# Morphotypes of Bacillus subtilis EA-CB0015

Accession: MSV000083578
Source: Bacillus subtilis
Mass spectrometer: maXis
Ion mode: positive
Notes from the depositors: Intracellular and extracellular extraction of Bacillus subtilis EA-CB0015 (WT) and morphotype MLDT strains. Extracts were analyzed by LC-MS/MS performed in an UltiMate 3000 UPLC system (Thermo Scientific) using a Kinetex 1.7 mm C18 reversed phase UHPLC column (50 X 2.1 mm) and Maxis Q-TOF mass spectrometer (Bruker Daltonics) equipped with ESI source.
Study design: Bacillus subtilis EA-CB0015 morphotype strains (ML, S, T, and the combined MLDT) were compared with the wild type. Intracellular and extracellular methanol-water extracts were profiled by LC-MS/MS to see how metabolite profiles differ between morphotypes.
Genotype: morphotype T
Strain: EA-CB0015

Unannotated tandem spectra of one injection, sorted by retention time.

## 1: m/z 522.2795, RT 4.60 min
mz	Relative [%]
107.053	8
136.078	100
137.080	8
167.085	9
184.074	9
184.109	8
184.207	74
185.209	11
208.110	8
209.093	10
209.191	27
212.104	31
233.093	21
250.117	12
261.088	12
271.239	8
278.115	21
281.123	7
295.237	8
299.134	16
313.247	9
316.161	9
323.135	7
323.230	6
375.128	9
392.151	11
409.277	7
427.289	7

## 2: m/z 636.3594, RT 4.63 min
mz	Relative [%]
102.032	4
102.058	15
111.124	4
120.069	100
121.071	9
149.136	3
163.143	4
173.051	4
185.130	3
219.217	3
237.026	4
237.200	4
250.179	6
283.136	4
310.266	5
325.003	4
327.801	4
331.220	3
338.272	27
356.280	47
357.283	11
374.288	8
430.209	4
477.080	4
480.097	4
547.194	4
602.009	5

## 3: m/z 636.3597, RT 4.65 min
mz	Relative [%]
101.031	7
102.056	7
103.061	6
106.052	35
109.111	7
120.069	95
121.100	5
127.043	5
151.117	5
169.097	6
198.222	4
200.983	4
203.068	4
219.214	5
226.940	5
233.074	5
233.226	5
237.211	6
310.271	5
338.267	15
339.218	5
356.237	11
356.279	100
357.282	15
380.147	4
461.140	5
515.080	6
519.206	5

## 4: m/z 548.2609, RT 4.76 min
mz	Relative [%]
106.054	2
136.077	2
328.112	2
352.682	1
370.291	3
409.707	1
477.241	1
482.238	1
517.235	1
517.741	2
524.246	1
524.743	2
525.252	2
525.756	2
526.249	1
530.251	3
530.743	6
531.245	4
533.259	4
533.757	4
534.264	3
534.769	1
539.255	11
539.750	19
540.253	8
540.749	3
541.261	1
548.261	100

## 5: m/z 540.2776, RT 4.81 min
mz	Relative [%]
97.110	8
98.029	8
101.075	8
111.120	11
125.100	8
136.079	100
147.045	8
167.056	7
183.088	7
184.115	10
190.085	7
195.080	8
198.222	72
199.228	10
212.101	30
223.207	20
257.257	10
261.085	9
285.256	15
334.135	8
376.265	8
382.153	7
406.173	7
414.139	8
514.202	7
531.275	9
531.772	12
540.279	10

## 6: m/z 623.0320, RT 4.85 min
mz	Relative [%]
269.937	4
274.933	4
287.946	5
289.943	8
290.924	5
291.936	4
331.952	11
333.948	3
349.963	4
351.957	9
352.944	4
353.955	4
373.963	5
393.970	24
395.964	4
413.974	15
415.972	12
455.986	22
457.982	7
475.993	22
477.988	40
478.990	4
540.005	100
541.008	12
558.017	35
559.019	4
623.032	99

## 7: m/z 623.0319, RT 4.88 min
mz	Relative [%]
269.937	5
287.947	5
289.943	7
291.940	4
311.946	4
331.953	12
333.946	3
349.964	4
351.959	10
373.961	5
393.971	21
395.963	4
413.975	17
415.970	14
455.987	19
457.980	6
475.992	22
477.987	34
478.986	5
540.006	100
541.008	11
558.017	31
559.020	4
623.033	93

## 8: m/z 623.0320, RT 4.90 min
mz	Relative [%]
125.995	3
287.949	5
289.942	6
290.927	4
291.940	5
311.947	3
329.955	3
331.951	12
333.947	4
351.961	8
352.943	3
353.957	4
373.965	3
393.969	20
395.964	4
413.974	12
415.972	13
455.987	20
457.982	6
475.993	22
477.988	34
478.989	4
540.006	100
541.009	10
558.017	32
559.020	3
623.032	83

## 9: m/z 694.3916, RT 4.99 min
mz	Relative [%]
102.058	24
115.090	98
136.074	14
169.135	17
187.145	25
198.124	32
212.204	56
226.120	100
227.119	20
230.212	9
231.100	23
268.126	11
283.136	9
292.127	8
297.212	8
314.230	29
324.214	13
327.161	11
330.160	8
342.224	42
409.164	17
461.234	11
523.771	12
558.290	12
575.309	16
592.249	8
607.315	11
622.036	8

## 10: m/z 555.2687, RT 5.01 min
mz	Relative [%]
101.077	3
136.078	5
212.243	3
213.235	4
215.078	3
225.134	4
316.056	3
368.215	3
392.186	3
407.701	3
408.702	3
420.211	3
475.244	3
524.259	3
525.738	3
532.259	4
532.748	3
537.255	3
537.750	9
538.250	5
540.262	6
541.270	5
541.788	3
546.262	14
546.751	12
547.262	6
547.750	3
555.268	100

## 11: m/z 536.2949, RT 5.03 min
mz	Relative [%]
107.054	6
132.079	8
136.078	100
137.082	8
167.083	9
191.083	7
202.083	7
205.098	8
209.092	14
212.105	25
212.238	61
213.240	10
226.083	7
233.091	15
237.221	15
243.110	10
250.117	17
254.113	7
261.088	14
278.113	22
281.124	10
299.134	12
299.272	7
316.159	11
323.266	6
341.278	11
375.130	11
392.153	17

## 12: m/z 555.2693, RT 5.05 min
mz	Relative [%]
126.028	5
139.088	5
212.239	6
306.096	6
328.121	5
381.186	5
384.686	6
390.687	5
394.206	5
406.651	5
416.191	5
416.721	7
454.992	5
462.222	5
469.247	8
497.764	6
515.218	5
515.272	5
524.244	7
531.264	6
532.268	7
532.756	12
538.750	6
541.203	5
546.267	9
546.754	14
547.253	11
555.272	100

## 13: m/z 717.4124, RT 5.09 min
mz	Relative [%]
102.059	11
115.090	36
132.105	19
187.144	14
198.123	13
215.140	18
226.119	78
233.150	66
240.231	11
309.153	13
310.138	8
330.165	10
342.266	10
343.194	16
361.210	12
370.256	14
371.264	8
394.162	11
440.253	13
441.238	28
458.216	9
458.259	100
459.272	13
465.233	8
475.204	8
607.307	33
608.303	9
647.402	8

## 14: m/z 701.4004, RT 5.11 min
mz	Relative [%]
101.075	8
102.058	22
115.090	44
169.134	8
187.144	12
198.124	30
203.103	6
226.120	100
226.215	23
227.124	16
227.221	6
231.098	20
232.100	5
309.154	16
327.165	16
328.167	6
328.246	27
330.164	13
338.231	9
350.206	6
356.241	52
357.240	7
523.780	6
558.293	10
575.317	10
607.303	6
644.010	12
701.395	16

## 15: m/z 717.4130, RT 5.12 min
mz	Relative [%]
102.059	14
115.090	64
133.087	8
187.143	18
198.125	14
213.092	8
226.119	66
227.120	14
233.153	37
240.233	14
244.128	11
265.125	10
327.166	21
342.260	11
343.202	11
361.204	10
370.259	24
376.154	9
394.157	15
396.229	8
440.253	8
441.233	17
458.259	100
459.263	19
472.270	12
607.298	26
608.302	10
647.412	8

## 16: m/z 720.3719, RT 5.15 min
mz	Relative [%]
102.059	14
115.087	15
198.123	8
215.141	11
226.117	43
227.122	9
229.115	7
233.149	33
240.234	9
265.125	10
327.174	11
328.244	7
361.204	7
370.256	15
394.149	8
440.253	7
444.241	6
458.260	45
459.268	16
460.263	9
503.712	7
542.756	14
607.310	19
608.316	8
628.283	7
698.875	7
711.353	7
720.375	100

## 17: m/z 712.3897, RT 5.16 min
mz	Relative [%]
102.060	69
115.089	100
187.144	12
198.124	22
201.125	7
209.191	16
226.119	98
226.216	90
227.119	10
227.221	8
231.099	13
244.226	7
310.242	12
327.165	12
328.246	62
329.252	15
338.235	9
356.242	70
357.248	13
492.303	31
493.304	9
526.254	21
526.760	10
534.774	21
535.267	24
703.393	9
703.878	6
712.391	75

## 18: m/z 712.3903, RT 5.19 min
mz	Relative [%]
102.059	30
115.090	62
137.074	7
141.079	7
144.070	7
187.142	8
200.127	7
226.117	50
226.218	22
244.138	9
255.175	12
305.188	9
309.160	13
327.159	8
328.219	10
328.244	13
329.251	14
334.253	8
356.246	25
370.257	12
388.723	8
395.160	7
398.178	9
398.237	100
399.244	15
492.297	10
528.203	12
622.022	10

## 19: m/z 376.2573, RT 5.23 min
mz	Relative [%]
103.036	3
106.051	5
125.076	3
126.058	6
191.119	3
194.102	4
202.123	3
208.140	6
209.128	34
210.130	10
218.127	17
219.112	7
228.937	3
274.178	3
275.174	19
276.182	3
276.218	3
288.102	3
292.196	41
293.186	37
294.189	4
295.166	3
302.185	46
303.191	7
320.979	3
337.678	3
343.251	3
376.257	100

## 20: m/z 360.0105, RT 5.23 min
mz	Relative [%]
116.992	10
159.086	11
163.077	9
194.177	12
235.177	9
256.265	49
262.931	10
275.161	9
285.877	11
300.285	100
301.289	8
318.052	9

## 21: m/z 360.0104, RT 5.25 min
mz	Relative [%]
129.087	17
129.108	34
130.087	37
140.002	13
146.118	9
147.117	21
148.022	10
172.886	9
174.972	9
175.124	10
186.223	9
193.090	10
210.221	16
211.046	9
223.090	10
235.008	11
256.261	57
256.873	11
259.207	10
269.073	11
273.057	10
283.103	11
300.288	100
301.162	10
317.198	11
342.313	9
357.308	20
358.311	10

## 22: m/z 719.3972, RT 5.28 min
mz	Relative [%]
102.058	46
115.089	70
187.145	19
198.123	21
203.105	10
223.207	8
226.118	97
227.121	16
231.098	16
240.231	70
258.243	11
324.251	14
327.168	11
342.261	54
343.263	13
352.247	9
370.259	63
371.267	14
484.337	10
506.321	27
507.324	14
524.281	9
526.261	20
526.761	14
534.772	32
535.276	23
710.884	13
719.399	100

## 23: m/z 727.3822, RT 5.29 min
mz	Relative [%]
102.060	8
115.090	9
198.124	9
215.139	8
226.116	26
227.123	6
233.150	20
327.165	7
361.203	6
376.156	5
384.277	7
394.173	5
440.251	6
441.236	8
458.261	43
459.259	12
485.713	5
498.353	5
520.743	11
542.759	8
543.256	7
607.307	10
608.312	6
661.419	5
705.368	15
705.879	7
718.378	11
727.382	100

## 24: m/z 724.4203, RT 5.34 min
mz	Relative [%]
102.060	9
115.090	40
132.105	17
136.078	8
169.137	9
187.142	11
198.123	15
215.139	8
226.119	77
227.122	11
233.150	37
254.249	9
265.117	8
309.157	10
327.164	25
330.164	10
343.195	10
361.208	10
376.147	9
384.270	14
394.163	10
440.244	16
441.231	29
458.260	100
459.262	18
498.352	7
607.314	33
608.311	13

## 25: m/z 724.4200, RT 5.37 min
mz	Relative [%]
102.060	21
115.089	18
198.126	12
224.106	9
226.118	65
231.100	15
233.150	21
234.150	12
327.164	13
344.192	10
356.273	18
361.217	12
376.159	11
384.275	16
437.193	100
438.199	25
439.194	9
441.248	25
453.168	9
458.265	58
459.267	9
508.222	9
542.749	13
589.313	10
597.431	11
607.312	22
705.372	11
718.875	15

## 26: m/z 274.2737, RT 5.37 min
mz	Relative [%]
98.981	5
102.096	4
104.112	4
106.093	8
107.090	11
108.091	4
124.994	5
135.084	12
159.028	5
178.037	4
195.014	4
198.222	6
199.222	4
217.181	5
221.047	4
225.023	8
229.020	4
230.249	7
231.098	5
231.141	4
235.037	6
237.001	4
255.258	4
256.261	25
272.292	7
274.272	100

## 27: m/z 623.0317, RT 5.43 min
mz	Relative [%]
245.936	3
269.938	3
274.931	3
287.946	5
289.943	7
290.927	4
291.938	3
329.957	4
331.952	13
333.949	4
351.959	10
353.954	4
373.964	5
393.970	22
395.966	4
413.977	17
415.970	15
455.987	22
457.984	7
475.993	25
477.989	38
478.988	5
540.005	100
541.005	12
558.016	32
559.020	4
623.032	87

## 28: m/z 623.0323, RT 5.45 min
mz	Relative [%]
125.994	4
269.935	5
287.947	4
289.944	7
290.928	6
291.939	5
311.946	4
329.956	5
331.954	14
349.963	4
351.958	9
353.955	5
373.963	6
393.969	24
395.964	4
413.976	14
415.971	16
455.987	22
457.982	6
475.992	26
477.989	40
478.985	4
494.004	5
540.006	100
541.009	12
558.018	36
559.017	5
623.032	82

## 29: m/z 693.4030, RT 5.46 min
mz	Relative [%]
102.062	30
115.090	36
120.067	8
169.136	9
181.097	12
187.075	8
187.143	14
198.124	27
199.128	8
209.095	7
213.095	7
226.117	100
227.119	15
231.096	24
309.153	20
312.254	21
327.160	17
330.167	23
340.246	36
341.255	11
350.202	13
437.187	12
454.321	15
493.237	9
558.295	13
575.310	8
622.031	10
693.403	12

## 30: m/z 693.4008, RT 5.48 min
mz	Relative [%]
101.077	6
102.059	34
115.090	66
116.094	7
169.133	6
187.145	17
198.125	34
199.121	6
201.126	8
203.103	6
226.118	100
227.122	22
230.113	6
231.098	20
265.110	6
309.155	10
312.252	15
327.168	23
330.167	8
340.247	40
341.249	6
343.202	6
354.268	6
523.772	6
558.300	7
575.312	14
607.301	6
617.390	8

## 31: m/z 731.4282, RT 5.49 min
mz	Relative [%]
115.090	54
132.108	19
187.147	15
198.126	23
226.119	100
227.129	13
231.101	13
233.147	40
247.166	17
302.303	15
309.154	14
327.165	23
328.171	13
343.197	16
356.276	13
384.275	21
394.162	14
398.287	24
423.226	14
441.235	29
458.263	81
459.262	41
472.276	28
485.702	13
520.745	20
589.294	16
607.311	48
727.913	18

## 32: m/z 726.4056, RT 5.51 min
mz	Relative [%]
102.059	63
115.090	100
187.144	14
198.127	18
226.118	63
227.118	10
231.098	12
254.245	50
255.248	8
272.260	8
309.156	7
327.180	6
338.264	10
356.279	50
357.280	12
384.271	49
385.278	11
406.254	7
498.353	11
520.335	27
521.340	9
526.259	20
526.759	12
534.777	13
535.268	11
590.790	8
716.413	9
726.399	36

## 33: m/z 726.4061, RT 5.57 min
mz	Relative [%]
97.089	7
99.072	8
102.059	37
114.096	7
115.089	100
187.146	20
190.958	7
198.126	13
199.129	8
226.117	51
227.118	8
230.111	7
233.148	14
254.249	47
255.252	22
327.168	8
356.284	14
357.285	16
370.304	7
384.271	28
385.289	10
386.277	8
498.348	7
520.332	22
534.775	10
535.780	8
551.845	7
726.405	20

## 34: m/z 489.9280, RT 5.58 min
mz	Relative [%]
102.058	5
103.036	5
111.123	7
115.089	7
137.087	7
169.154	5
194.945	6
195.003	100
219.101	9
226.125	8
227.127	7
236.098	5
253.178	7
275.125	5
277.113	6
299.256	79
300.103	6
300.256	5
361.111	5
364.961	5
400.296	6
410.696	5
417.062	5
436.209	5
447.207	5
449.119	5
474.176	6
485.713	6

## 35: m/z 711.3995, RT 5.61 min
mz	Relative [%]
102.060	70
115.091	98
169.136	12
187.145	16
198.126	32
208.110	13
226.119	100
227.119	9
231.097	14
240.235	9
244.130	11
254.244	7
292.134	7
309.153	14
326.265	28
327.164	17
354.263	63
355.265	24
384.282	9
468.708	7
490.323	36
491.324	11
526.261	18
534.774	22
535.262	9
558.294	7
702.888	9
711.401	34

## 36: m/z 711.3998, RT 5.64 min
mz	Relative [%]
101.065	6
102.059	57
115.089	100
136.076	8
184.118	7
187.144	13
198.124	33
208.111	15
226.118	79
227.113	20
231.099	11
244.132	11
309.156	14
326.264	7
327.165	7
342.262	8
344.199	8
354.262	32
384.271	6
465.240	9
490.327	12
526.254	11
526.761	7
534.762	12
558.294	7
593.317	7
702.895	7
711.401	22

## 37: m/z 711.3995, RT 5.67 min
mz	Relative [%]
102.059	85
115.090	100
184.108	7
187.145	17
197.126	9
198.127	12
213.086	6
226.119	99
227.120	12
231.095	10
244.130	12
325.180	7
326.268	12
327.162	15
354.261	58
355.267	14
450.326	7
490.323	28
491.324	9
512.253	7
526.262	23
526.763	15
534.777	20
535.274	6
558.281	6
607.305	7
702.406	6
711.405	43

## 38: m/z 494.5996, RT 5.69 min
mz	Relative [%]
97.106	14
102.060	100
111.111	13
115.089	44
176.999	18
181.100	16
195.001	64
209.092	31
226.117	33
227.098	13
243.109	14
268.265	29
299.251	54
300.263	16
393.662	18
398.659	12
401.202	12
415.168	14
420.154	19
449.180	12
455.691	14
464.199	17
476.706	16
484.745	18
485.715	36
487.221	12
491.193	32
492.168	15

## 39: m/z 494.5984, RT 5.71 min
mz	Relative [%]
102.059	16
115.092	11
123.116	4
176.993	38
181.092	4
195.003	100
196.010	10
226.123	6
233.231	4
243.117	8
260.141	4
268.255	6
269.041	10
299.167	4
299.255	51
300.258	13
313.298	4
343.170	4
353.161	6
393.154	6
401.209	13
446.174	5
446.670	5
474.153	4
475.245	6
482.189	5
491.208	6
494.592	4

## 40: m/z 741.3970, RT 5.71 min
mz	Relative [%]
115.088	14
136.077	9
198.125	8
226.116	63
227.122	22
231.095	18
233.148	30
265.115	11
268.261	8
282.279	13
325.182	10
327.168	22
343.199	17
376.156	8
394.160	11
412.306	13
414.237	11
423.224	9
440.264	8
441.234	20
458.259	100
459.260	31
460.257	9
542.764	12
607.315	16
608.310	11
609.318	7
741.394	42

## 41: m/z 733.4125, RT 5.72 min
mz	Relative [%]
102.060	52
103.063	11
115.090	81
187.144	36
198.128	21
226.120	100
227.116	16
233.228	9
244.126	10
251.235	13
268.264	69
286.271	11
327.172	10
352.279	11
370.292	35
371.300	15
380.280	11
398.287	67
399.290	13
414.239	16
512.371	9
526.271	20
526.752	10
534.347	46
534.772	17
535.356	11
724.909	9
733.407	49

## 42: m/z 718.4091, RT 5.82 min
mz	Relative [%]
102.059	57
115.090	100
187.145	11
198.125	16
201.121	6
226.118	87
227.122	14
231.096	10
327.163	7
330.171	7
340.278	14
368.279	58
369.282	12
482.358	7
504.340	38
505.341	15
524.298	6
526.256	14
526.749	8
534.767	20
535.276	14
558.306	8
575.314	9
696.397	7
707.423	6
709.897	6
710.392	6
718.406	49

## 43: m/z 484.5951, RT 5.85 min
mz	Relative [%]
95.092	20
102.059	100
109.106	18
115.090	38
136.081	15
197.126	15
226.122	28
239.236	17
243.113	20
368.277	18
381.144	19
393.166	18
411.168	14
419.175	13
428.190	17
432.680	15
433.179	19
433.680	18
441.691	16
442.185	13
446.175	17
450.200	17
455.190	15
463.700	18
472.218	15
472.715	15
474.169	12
481.216	13

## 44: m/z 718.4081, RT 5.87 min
mz	Relative [%]
102.059	48
115.090	100
116.093	6
187.147	10
198.124	15
226.119	50
227.122	10
231.096	6
244.128	5
309.155	5
327.165	5
340.282	9
368.277	41
369.281	10
464.342	5
482.359	7
504.341	15
505.348	5
526.256	25
526.759	10
534.773	22
535.269	17
535.771	5
542.753	4
709.403	6
709.908	7
710.407	6
718.409	65

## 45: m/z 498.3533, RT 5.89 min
mz	Relative [%]
97.081	6
102.060	40
115.090	100
137.038	6
139.092	10
151.075	6
196.128	5
197.129	6
219.207	11
226.118	25
237.219	13
241.122	7
250.125	7
254.243	17
255.247	14
261.102	6
345.138	7
356.286	13
365.665	7
393.657	6
400.136	6
423.137	6
423.205	6
427.688	7
450.708	7
457.202	8
466.211	6
486.213	5

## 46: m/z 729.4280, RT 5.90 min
mz	Relative [%]
102.059	16
115.090	38
169.133	10
187.146	13
198.125	29
203.105	9
212.104	8
226.119	100
227.119	8
231.101	26
282.278	30
283.282	6
309.158	10
310.144	7
327.163	14
330.170	10
366.305	7
384.311	23
412.304	45
413.305	14
508.372	6
523.775	8
558.292	8
575.317	16
576.322	7
607.309	6
726.893	10
729.428	7

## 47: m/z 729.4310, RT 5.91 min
mz	Relative [%]
102.058	12
115.090	28
169.132	6
187.146	12
198.124	22
213.088	7
226.119	100
227.119	10
231.098	9
244.136	6
282.278	20
309.154	17
325.183	6
327.168	17
330.166	12
350.200	8
384.305	19
412.306	34
413.315	8
523.789	9
526.374	7
558.298	10
559.291	6
575.318	8
607.305	14
726.396	6
726.905	6
729.440	9

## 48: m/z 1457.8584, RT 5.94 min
mz	Relative [%]
115.090	14
198.125	7
226.119	25
309.156	10
327.165	20
330.162	6
412.304	6
461.235	9
558.293	13
559.294	6
575.317	11
689.454	7
833.408	9
904.484	12
914.466	9
915.461	10
932.478	59
933.475	24
934.488	6
1046.550	21
1047.562	11
1110.694	8
1358.793	13
1359.805	9
1429.872	7
1439.870	7
1440.851	10
1457.861	100

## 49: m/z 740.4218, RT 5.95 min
mz	Relative [%]
102.058	77
115.090	100
116.091	10
187.145	9
198.124	10
208.108	8
209.091	6
226.118	71
227.121	12
229.117	6
231.099	6
265.250	11
282.281	36
283.275	9
309.160	8
327.163	9
366.297	7
384.309	31
385.313	11
412.306	48
413.301	13
526.261	15
526.758	7
534.769	20
535.270	7
548.365	29
549.362	7
740.421	38

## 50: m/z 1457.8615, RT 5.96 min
mz	Relative [%]
103.060	11
115.088	21
169.136	14
201.127	14
226.119	61
231.103	10
309.164	12
327.168	20
412.307	17
440.246	10
461.238	14
558.295	16
575.325	23
689.448	18
833.411	10
904.468	16
914.462	19
916.455	12
932.470	46
933.479	29
934.484	10
935.488	11
1046.576	16
1047.560	12
1358.801	21
1359.809	18
1429.884	13
1457.864	100

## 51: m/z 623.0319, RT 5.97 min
mz	Relative [%]
287.946	4
289.943	8
291.938	5
311.945	4
329.959	4
331.952	11
333.949	4
349.960	4
351.957	9
353.953	5
373.962	5
391.974	4
393.969	24
395.965	4
411.980	4
413.978	16
415.971	14
416.966	4
455.987	21
457.982	7
475.993	24
477.988	37
478.987	5
540.005	100
541.008	13
558.016	35
559.019	4
623.032	84
